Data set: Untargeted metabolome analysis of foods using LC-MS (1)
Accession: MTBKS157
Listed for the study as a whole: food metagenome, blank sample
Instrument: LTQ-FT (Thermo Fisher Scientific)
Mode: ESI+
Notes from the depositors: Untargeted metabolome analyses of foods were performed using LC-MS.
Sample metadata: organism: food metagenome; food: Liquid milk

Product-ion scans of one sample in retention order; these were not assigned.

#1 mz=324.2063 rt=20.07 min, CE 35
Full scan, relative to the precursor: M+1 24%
	[268.137,1000]

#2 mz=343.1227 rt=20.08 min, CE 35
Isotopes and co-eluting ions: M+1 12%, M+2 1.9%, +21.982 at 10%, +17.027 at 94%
	[327.205,194]
	[326.188,1000]
	[181.100,397]
	[85.035,91]

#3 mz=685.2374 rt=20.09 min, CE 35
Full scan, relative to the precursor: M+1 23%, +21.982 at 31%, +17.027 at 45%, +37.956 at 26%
	[667.139,1000]
	[649.135,461]
	[638.582,129]
	[552.372,84]
	[505.158,385]
	[486.918,111]
	[397.998,88]
	[342.775,875]
	[324.839,280]

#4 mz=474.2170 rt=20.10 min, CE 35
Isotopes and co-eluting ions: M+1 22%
	[456.105,50]
	[342.896,566]
	[324.775,1000]
	[306.746,72]
	[271.222,43]
	[261.894,53]
	[180.829,46]
	[162.914,245]

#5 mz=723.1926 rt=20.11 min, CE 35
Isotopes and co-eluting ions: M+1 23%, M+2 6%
	[608.302,341]
	[544.260,448]
	[382.196,1000]
	[381.327,479]

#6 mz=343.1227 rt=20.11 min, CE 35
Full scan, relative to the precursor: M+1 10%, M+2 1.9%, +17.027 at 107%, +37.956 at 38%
	[335.275,40]
	[325.801,1000]

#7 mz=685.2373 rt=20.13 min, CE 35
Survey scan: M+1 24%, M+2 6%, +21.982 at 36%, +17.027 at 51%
	[666.861,801]
	[664.106,83]
	[648.641,130]
	[429.020,141]
	[342.784,1000]
	[325.165,71]
	[224.285,216]

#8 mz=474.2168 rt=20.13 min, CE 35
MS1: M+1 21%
	[342.993,524]
	[341.831,41]
	[324.966,1000]
	[323.673,41]
	[271.047,45]
	[162.917,217]
	[144.998,44]

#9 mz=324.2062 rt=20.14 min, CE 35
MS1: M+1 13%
	[268.129,1000]

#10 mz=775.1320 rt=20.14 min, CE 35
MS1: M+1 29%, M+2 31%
	[739.157,1000]

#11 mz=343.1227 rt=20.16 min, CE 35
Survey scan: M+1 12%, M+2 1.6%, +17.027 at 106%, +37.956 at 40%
	[325.007,1000]
	[324.375,118]
	[306.976,67]
	[180.866,124]
	[162.959,188]

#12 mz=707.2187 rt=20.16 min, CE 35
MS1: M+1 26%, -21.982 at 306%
	[365.194,1000]

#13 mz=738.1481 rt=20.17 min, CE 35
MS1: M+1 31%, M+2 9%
	[720.958,83]
	[703.332,68]
	[679.911,320]
	[619.176,657]
	[618.379,96]
	[577.021,200]
	[528.943,95]
	[511.281,96]
	[486.985,84]
	[457.000,242]
	[456.171,1000]
	[397.003,206]
	[234.882,92]

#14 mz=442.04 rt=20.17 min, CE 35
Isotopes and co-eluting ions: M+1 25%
	[396.022,1000]

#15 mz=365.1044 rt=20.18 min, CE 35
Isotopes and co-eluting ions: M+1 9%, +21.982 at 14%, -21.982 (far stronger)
	[347.272,942]
	[305.183,1000]
	[203.013,125]
	[115.094,42]

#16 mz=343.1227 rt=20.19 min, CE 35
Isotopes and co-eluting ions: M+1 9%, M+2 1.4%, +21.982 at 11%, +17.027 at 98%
	[324.926,1000]
	[180.809,57]

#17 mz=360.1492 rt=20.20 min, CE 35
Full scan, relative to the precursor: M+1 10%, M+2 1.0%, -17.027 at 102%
	[342.889,1000]
	[324.891,130]

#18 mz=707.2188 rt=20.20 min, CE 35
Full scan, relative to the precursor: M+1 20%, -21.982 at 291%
	[365.230,1000]

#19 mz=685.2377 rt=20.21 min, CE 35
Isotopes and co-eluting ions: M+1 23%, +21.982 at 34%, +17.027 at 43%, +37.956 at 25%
	[357.081,400]
	[325.812,1000]

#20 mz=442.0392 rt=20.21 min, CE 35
	[396.027,1000]

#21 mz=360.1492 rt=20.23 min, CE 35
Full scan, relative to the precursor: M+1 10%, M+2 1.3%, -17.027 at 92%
	[342.876,1000]
	[324.918,163]

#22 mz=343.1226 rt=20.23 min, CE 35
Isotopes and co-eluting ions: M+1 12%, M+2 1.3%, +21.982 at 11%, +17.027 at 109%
	[331.270,41]
	[324.839,1000]
	[162.844,70]

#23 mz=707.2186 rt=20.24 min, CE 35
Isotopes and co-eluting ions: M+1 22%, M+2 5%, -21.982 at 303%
	[365.181,1000]

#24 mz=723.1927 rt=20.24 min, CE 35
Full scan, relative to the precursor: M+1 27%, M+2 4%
	[522.189,409]
	[381.175,1000]

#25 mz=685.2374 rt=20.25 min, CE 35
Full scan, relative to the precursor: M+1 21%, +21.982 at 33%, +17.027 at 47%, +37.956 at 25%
	[505.988,909]
	[357.287,861]
	[342.841,1000]

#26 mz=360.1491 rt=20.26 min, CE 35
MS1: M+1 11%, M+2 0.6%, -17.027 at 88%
	[343.046,1000]
	[342.293,170]
	[324.942,100]

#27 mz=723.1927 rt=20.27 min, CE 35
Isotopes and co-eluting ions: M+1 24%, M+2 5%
	[720.293,274]
	[700.107,799]
	[659.386,502]
	[381.118,1000]

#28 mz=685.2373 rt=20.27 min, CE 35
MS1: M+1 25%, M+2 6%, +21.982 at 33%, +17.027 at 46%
	[668.046,287]
	[650.391,985]
	[649.639,367]
	[595.882,190]
	[587.316,156]
	[539.230,301]
	[506.051,624]
	[482.946,538]
	[447.389,505]
	[344.099,1000]
	[343.217,732]
	[325.304,307]

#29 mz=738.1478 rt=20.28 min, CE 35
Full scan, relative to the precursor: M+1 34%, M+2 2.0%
	[720.982,54]
	[679.950,81]
	[678.933,225]
	[672.364,92]
	[649.016,49]
	[619.089,1000]
	[618.298,91]
	[602.436,44]
	[558.841,127]
	[538.262,76]
	[537.389,115]
	[528.924,133]
	[508.067,113]
	[457.174,278]
	[456.260,300]
	[438.996,50]
	[397.184,345]

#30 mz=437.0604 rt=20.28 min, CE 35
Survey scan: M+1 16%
	[401.241,111]
	[396.072,1000]
	[391.082,387]
	[377.127,40]
	[299.085,113]
	[234.074,55]

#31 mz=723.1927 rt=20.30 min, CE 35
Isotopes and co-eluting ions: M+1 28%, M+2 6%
	[713.783,179]
	[426.759,78]
	[381.118,1000]
	[379.987,90]

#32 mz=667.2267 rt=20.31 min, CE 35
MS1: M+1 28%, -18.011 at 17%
	[533.832,524]
	[505.108,805]
	[368.648,729]
	[324.497,1000]

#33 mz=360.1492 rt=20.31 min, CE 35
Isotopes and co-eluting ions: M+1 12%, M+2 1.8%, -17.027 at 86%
	[353.234,137]
	[352.375,264]
	[343.980,1000]
	[342.735,54]
	[332.286,78]
	[326.023,77]
	[300.807,101]

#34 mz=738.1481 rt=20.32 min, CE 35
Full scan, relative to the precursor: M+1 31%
	[721.248,56]
	[680.251,123]
	[679.117,377]
	[661.168,55]
	[619.975,57]
	[618.998,1000]
	[577.172,233]
	[567.888,105]
	[558.262,56]
	[486.987,109]
	[457.127,110]
	[456.316,309]
	[411.343,136]
	[397.207,42]
	[336.966,216]

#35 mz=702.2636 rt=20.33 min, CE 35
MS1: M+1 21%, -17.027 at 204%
	[603.682,1000]
	[352.914,103]

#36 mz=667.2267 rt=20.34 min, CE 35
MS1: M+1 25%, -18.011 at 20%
	[648.860,280]
	[487.291,1000]
	[349.323,668]
	[343.137,184]

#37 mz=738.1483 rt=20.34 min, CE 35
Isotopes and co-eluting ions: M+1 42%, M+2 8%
	[719.899,456]
	[702.084,116]
	[679.187,150]
	[661.339,130]
	[630.034,142]
	[619.149,77]
	[582.624,160]
	[576.102,109]
	[557.772,88]
	[458.904,109]
	[456.065,1000]
	[438.292,97]
	[396.748,78]
	[270.294,47]
	[258.988,107]

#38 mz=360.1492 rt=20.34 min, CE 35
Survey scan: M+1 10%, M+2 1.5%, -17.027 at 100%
	[353.153,198]
	[344.039,1000]
	[343.212,169]
	[325.804,92]
	[281.007,43]
	[272.205,66]
	[271.124,58]

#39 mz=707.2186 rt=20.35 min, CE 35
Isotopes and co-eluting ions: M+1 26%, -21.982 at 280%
	[691.107,1000]
	[673.100,563]
	[655.192,62]
	[649.103,172]
	[630.829,43]
	[588.995,68]
	[547.262,74]
	[529.091,254]
	[511.000,298]
	[492.936,260]
	[367.199,205]
	[366.280,182]
	[365.247,112]

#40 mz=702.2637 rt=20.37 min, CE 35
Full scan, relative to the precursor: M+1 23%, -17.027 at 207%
	[636.421,1000]
	[539.954,780]

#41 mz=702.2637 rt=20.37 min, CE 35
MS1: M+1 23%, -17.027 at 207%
	[555.035,1000]
	[552.521,827]

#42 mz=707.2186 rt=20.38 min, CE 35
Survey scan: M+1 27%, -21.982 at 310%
	[366.169,1000]
	[365.274,855]

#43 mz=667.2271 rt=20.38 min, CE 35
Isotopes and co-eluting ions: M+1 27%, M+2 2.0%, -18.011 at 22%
	[648.959,1000]
	[505.246,49]
	[486.735,807]
	[486.106,462]
	[343.210,221]
	[325.167,238]

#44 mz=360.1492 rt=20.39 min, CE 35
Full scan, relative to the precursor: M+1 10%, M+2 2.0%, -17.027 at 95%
	[353.285,153]
	[352.149,153]
	[344.148,1000]
	[325.674,61]
	[302.292,46]
	[290.282,84]
	[278.950,56]
	[249.087,118]

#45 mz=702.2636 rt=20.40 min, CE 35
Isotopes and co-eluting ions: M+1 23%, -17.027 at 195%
	[609.613,1000]
	[595.027,250]
	[559.187,329]
	[532.052,567]
	[352.057,567]
	[344.088,219]

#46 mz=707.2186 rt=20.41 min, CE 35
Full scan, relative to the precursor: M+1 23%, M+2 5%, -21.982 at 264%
	[366.206,935]
	[365.294,1000]

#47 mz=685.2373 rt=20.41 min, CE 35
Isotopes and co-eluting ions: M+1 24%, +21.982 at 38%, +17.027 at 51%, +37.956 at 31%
	[389.949,586]
	[345.372,1000]

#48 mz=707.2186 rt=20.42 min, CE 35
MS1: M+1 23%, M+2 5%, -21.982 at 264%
	[691.211,1000]
	[673.064,567]
	[655.170,120]
	[649.097,290]
	[643.315,49]
	[529.069,364]
	[511.137,231]
	[493.059,131]
	[462.965,78]
	[400.285,40]
	[367.270,232]
	[366.118,74]
	[365.282,209]
	[349.122,74]
	[330.959,70]

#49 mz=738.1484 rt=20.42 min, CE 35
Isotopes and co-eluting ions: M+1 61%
	[720.167,118]
	[702.414,238]
	[688.498,231]
	[676.187,178]
	[664.645,84]
	[618.984,247]
	[564.315,119]
	[507.154,182]
	[455.953,1000]
	[411.269,133]
	[397.145,274]

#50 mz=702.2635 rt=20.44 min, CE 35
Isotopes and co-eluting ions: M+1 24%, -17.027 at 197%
	[682.427,1000]
	[589.146,504]
	[484.145,194]

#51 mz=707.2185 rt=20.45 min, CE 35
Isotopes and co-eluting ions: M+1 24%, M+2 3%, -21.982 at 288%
	[395.249,40]
	[366.193,1000]
	[365.206,983]

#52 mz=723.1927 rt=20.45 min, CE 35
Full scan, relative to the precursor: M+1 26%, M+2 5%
	[663.813,395]
	[409.737,1000]

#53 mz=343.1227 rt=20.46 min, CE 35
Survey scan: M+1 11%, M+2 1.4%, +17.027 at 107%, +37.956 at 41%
	[327.033,119]
	[325.951,1000]
	[325.271,117]
	[307.782,48]
	[181.862,49]

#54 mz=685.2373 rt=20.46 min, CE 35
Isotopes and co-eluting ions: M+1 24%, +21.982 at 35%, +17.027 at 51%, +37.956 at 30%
	[651.464,461]
	[641.003,358]
	[604.789,336]
	[588.974,1000]
	[495.052,989]

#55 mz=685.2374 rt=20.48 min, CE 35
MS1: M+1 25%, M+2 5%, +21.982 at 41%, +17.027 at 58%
	[667.458,381]
	[666.734,934]
	[613.333,200]
	[546.692,123]
	[504.787,422]
	[486.714,84]
	[455.375,146]
	[343.060,1000]
	[341.171,203]
	[324.841,312]
	[322.016,85]
	[306.096,70]
	[249.314,66]

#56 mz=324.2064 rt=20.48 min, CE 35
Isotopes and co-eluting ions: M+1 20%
	[268.129,1000]

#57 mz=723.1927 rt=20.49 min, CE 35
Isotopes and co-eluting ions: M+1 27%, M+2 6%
	[628.115,1000]
	[522.126,956]
	[364.196,243]
	[228.961,433]

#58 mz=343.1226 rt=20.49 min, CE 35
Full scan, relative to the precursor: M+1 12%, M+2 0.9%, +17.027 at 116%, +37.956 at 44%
	[327.077,120]
	[325.953,1000]
	[163.847,47]
	[162.982,45]

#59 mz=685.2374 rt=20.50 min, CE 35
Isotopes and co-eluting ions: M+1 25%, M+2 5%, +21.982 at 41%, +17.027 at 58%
	[588.943,1000]
	[506.198,587]
	[435.789,678]

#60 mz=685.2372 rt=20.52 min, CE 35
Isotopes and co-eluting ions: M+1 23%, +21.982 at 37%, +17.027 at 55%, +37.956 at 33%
	[666.706,786]
	[648.739,249]
	[636.686,152]
	[486.399,271]
	[450.806,64]
	[430.027,216]
	[429.385,250]
	[343.045,1000]
	[324.834,140]

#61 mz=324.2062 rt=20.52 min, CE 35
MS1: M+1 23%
	[268.160,1000]

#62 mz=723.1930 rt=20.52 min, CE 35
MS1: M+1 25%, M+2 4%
	[691.385,152]
	[514.294,996]
	[283.304,1000]

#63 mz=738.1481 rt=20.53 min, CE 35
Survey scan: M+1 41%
	[720.098,478]
	[679.049,571]
	[619.009,127]
	[558.298,50]
	[468.056,54]
	[456.090,1000]
	[438.282,256]
	[396.165,99]
	[336.893,56]
	[276.877,53]

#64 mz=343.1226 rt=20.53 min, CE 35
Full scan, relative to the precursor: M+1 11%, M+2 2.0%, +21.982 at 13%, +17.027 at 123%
	[325.880,1000]
	[308.158,40]
	[290.037,73]
	[163.859,166]
	[162.979,72]
	[146.028,51]

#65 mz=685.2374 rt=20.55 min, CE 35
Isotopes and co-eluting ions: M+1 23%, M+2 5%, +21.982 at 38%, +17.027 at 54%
	[675.963,106]
	[667.708,42]
	[666.964,1000]
	[652.945,229]
	[649.074,131]
	[612.833,146]
	[486.686,256]
	[430.022,52]
	[342.953,200]
	[325.200,204]
	[307.025,174]

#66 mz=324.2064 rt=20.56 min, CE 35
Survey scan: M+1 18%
	[268.158,1000]

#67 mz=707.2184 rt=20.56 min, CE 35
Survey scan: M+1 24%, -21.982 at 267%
	[701.291,57]
	[691.154,1000]
	[673.191,468]
	[649.162,89]
	[637.182,43]
	[631.065,95]
	[547.084,65]
	[529.123,141]
	[511.026,259]
	[493.080,160]
	[475.164,94]
	[462.856,90]
	[367.228,208]
	[366.284,284]
	[365.253,295]
	[349.209,47]
	[331.205,100]

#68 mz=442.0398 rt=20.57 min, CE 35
	[395.981,1000]
	[125.147,53]

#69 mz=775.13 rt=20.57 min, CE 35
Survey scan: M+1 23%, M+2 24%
	[739.086,1000]
	[679.092,74]
	[619.269,71]

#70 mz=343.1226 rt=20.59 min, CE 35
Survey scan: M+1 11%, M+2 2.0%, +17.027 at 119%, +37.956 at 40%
	[324.977,1000]
	[162.979,128]

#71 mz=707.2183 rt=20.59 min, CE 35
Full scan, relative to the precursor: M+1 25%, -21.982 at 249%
	[365.258,1000]

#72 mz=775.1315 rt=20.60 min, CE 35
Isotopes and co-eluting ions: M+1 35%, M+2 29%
	[757.779,81]
	[741.072,69]
	[738.956,1000]
	[433.501,76]

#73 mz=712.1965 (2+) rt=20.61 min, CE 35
	[739.214,729]
	[694.271,64]
	[619.001,81]
	[541.225,1000]
	[540.147,55]
	[343.263,186]

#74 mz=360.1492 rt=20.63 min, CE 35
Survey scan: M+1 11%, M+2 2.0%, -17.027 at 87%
	[342.915,1000]
	[324.715,83]
